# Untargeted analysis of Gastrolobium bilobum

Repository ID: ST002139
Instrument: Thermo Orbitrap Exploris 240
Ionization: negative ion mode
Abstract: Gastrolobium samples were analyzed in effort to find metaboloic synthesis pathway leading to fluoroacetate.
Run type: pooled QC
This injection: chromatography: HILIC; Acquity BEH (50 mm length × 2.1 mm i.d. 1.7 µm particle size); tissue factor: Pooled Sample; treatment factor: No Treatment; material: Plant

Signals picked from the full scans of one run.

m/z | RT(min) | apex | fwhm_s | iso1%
57.9757 | 1.00 | 7.8e4 | 5 | -
120.0291 | 1.00 | 7.6e4 | 2 | -
453.2171 | 1.00 | 5.8e4 | 3 | -
334.1021 | 1.00 | 4.2e5 | 5 | -
312.0558 | 1.00 | 2.2e5 | 5 | -
119.9470 | 1.00 | 1.4e5 | 6 | -
117.0133 | 1.00 | 1.3e5 | 2 | -
329.0852 | 1.00 | 1.3e5 | 5 | -
328.9917 | 1.00 | 9.8e4 | 5 | -
309.0781 | 1.00 | 9.0e4 | 3 | -
381.1038 | 1.00 | 8.5e4 | 4 | -
319.1160 | 1.00 | 7.2e4 | 4 | -
196.0543 | 1.00 | 7.1e4 | 8 | -
231.9431 | 1.00 | 5.8e4 | 5 | -
132.9002 | 1.00 | 5.0e4 | 4 | -
194.9886 | 1.00 | 4.7e4 | 2 | -
121.9440 | 1.00 | 4.3e4 | 2 | -
232.9313 | 1.01 | 2.0e5 | 5 | -
316.1085 | 1.01 | 1.9e5 | 5 | -
450.1979 | 1.01 | 1.9e5 | 3 | -
371.0316 | 1.01 | 1.5e5 | 3 | -
313.0985 | 1.01 | 1.0e5 | 6 | -
218.9502 | 1.01 | 9.0e4 | 3 | -
289.0021 | 1.01 | 8.0e4 | 3 | -
211.0588 | 1.01 | 6.6e4 | 3 | -
305.0242 | 1.01 | 5.8e4 | 3 | -
174.9780 | 1.01 | 1.9e5 | 3 | -
217.9444 | 1.01 | 1.7e5 | 2 | -
309.0647 | 1.01 | 1.4e5 | 4 | -
242.0670 | 1.01 | 1.1e5 | 7 | -
162.9399 | 1.01 | 1.1e5 | 6 | -
507.2444 | 1.01 | 9.9e4 | 4 | -
297.1531 | 1.01 | 9.9e4 | 4 | -
223.9788 | 1.01 | 9.8e4 | 4 | -
214.9501 | 1.01 | 9.1e4 | 3 | -
212.9792 | 1.01 | 7.3e4 | 7 | -
328.0787 | 1.01 | 7.3e4 | 3 | -
466.1927 | 1.01 | 7.1e4 | 6 | -
176.0645 | 1.01 | 6.1e4 | 5 | -
269.0282 | 1.01 | 5.2e4 | 2 | -
234.9565 | 1.01 | 2.5e5 | 3 | -
217.9709 | 1.01 | 1.9e5 | 4 | -
282.0393 | 1.01 | 9.7e4 | 2 | -
294.9836 | 1.01 | 9.6e4 | 4 | -
423.1790 | 1.01 | 9.0e4 | 2 | -
176.9750 | 1.01 | 8.7e4 | 2 | -
274.0546 | 1.01 | 7.1e4 | 3 | -
91.0098 | 1.01 | 6.6e4 | 9 | -
185.0067 | 1.02 | 4.1e5 | 5 | -
273.0019 | 1.02 | 4.0e5 | 3 | -
389.1330 | 1.02 | 1.6e5 | 4 | -
231.0121 | 1.02 | 8.4e4 | 2 | -
313.0585 | 1.02 | 5.9e4 | 2 | -
255.0114 | 1.02 | 5.7e4 | 2 | -
433.1465 | 1.02 | 5.1e4 | 2 | -
218.9428 | 1.02 | 4.3e4 | 2 | -
342.9876 | 1.02 | 2.8e5 | 2 | -
257.9473 | 1.02 | 2.3e5 | 4 | -
360.9982 | 1.02 | 1.8e5 | 2 | -
73.0295 | 1.03 | 4.8e5 | 3 | 10
325.1844 | 1.03 | 1.2e5 | 5 | -
199.9418 | 1.03 | 8.2e4 | 3 | -
342.1042 | 1.03 | 7.4e4 | 3 | -
105.0088 | 1.03 | 7.3e4 | 2 | -
427.1611 | 1.03 | 5.9e4 | 5 | -
131.0350 | 1.03 | 9.9e4 | 6 | -
200.9807 | 1.03 | 8.2e4 | 5 | -
274.0051 | 1.03 | 7.4e4 | 3 | -
383.9900 | 1.03 | 5.3e4 | 2 | -
311.1687 | 1.04 | 1.3e5 | 5 | -
371.0653 | 1.04 | 1.1e5 | 5 | -
229.9372 | 1.04 | 1.0e5 | 5 | -
313.0413 | 1.04 | 6.0e4 | 2 | -
318.9799 | 1.04 | 5.4e4 | 6 | -
351.0569 | 1.04 | 3.9e5 | 2 | 20
327.0571 | 1.04 | 2.5e5 | 4 | -
228.0838 | 1.04 | 1.3e5 | 2 | -
179.0384 | 1.04 | 8.7e4 | 7 | -
283.1147 | 1.05 | 3.6e5 | 2 | -
407.0521 | 1.05 | 1.6e5 | 2 | -
301.0153 | 1.05 | 1.3e5 | 4 | -
397.1352 | 1.05 | 1.0e5 | 3 | -
203.0185 | 1.05 | 5.4e4 | 3 | -
153.0589 | 1.05 | 4.4e4 | 2 | -
403.0994 | 1.05 | 2.8e5 | 2 | -
227.0603 | 1.05 | 1.1e5 | 3 | -
391.1360 | 1.06 | 3.2e5 | 1 | -
333.0464 | 1.06 | 2.1e5 | 1 | -
324.1299 | 1.06 | 1.6e5 | 2 | -
92.0344 | 1.06 | 1.1e5 | 9 | -
417.0789 | 1.06 | 1.1e5 | 3 | -
147.0663 | 1.06 | 3.9e5 | 4 | -
321.0828 | 1.06 | 2.0e5 | 2 | -
266.1246 | 1.06 | 9.1e4 | 2 | -
101.0244 | 1.06 | 8.9e4 | 3 | -
200.0564 | 1.06 | 6.9e4 | 4 | -
147.0299 | 1.06 | 6.7e4 | 2 | -
150.0488 | 1.06 | 4.2e4 | 2 | -
325.1141 | 1.07 | 3.6e5 | 4 | 19
91.0003 | 1.07 | 2.6e5 | 8 | -
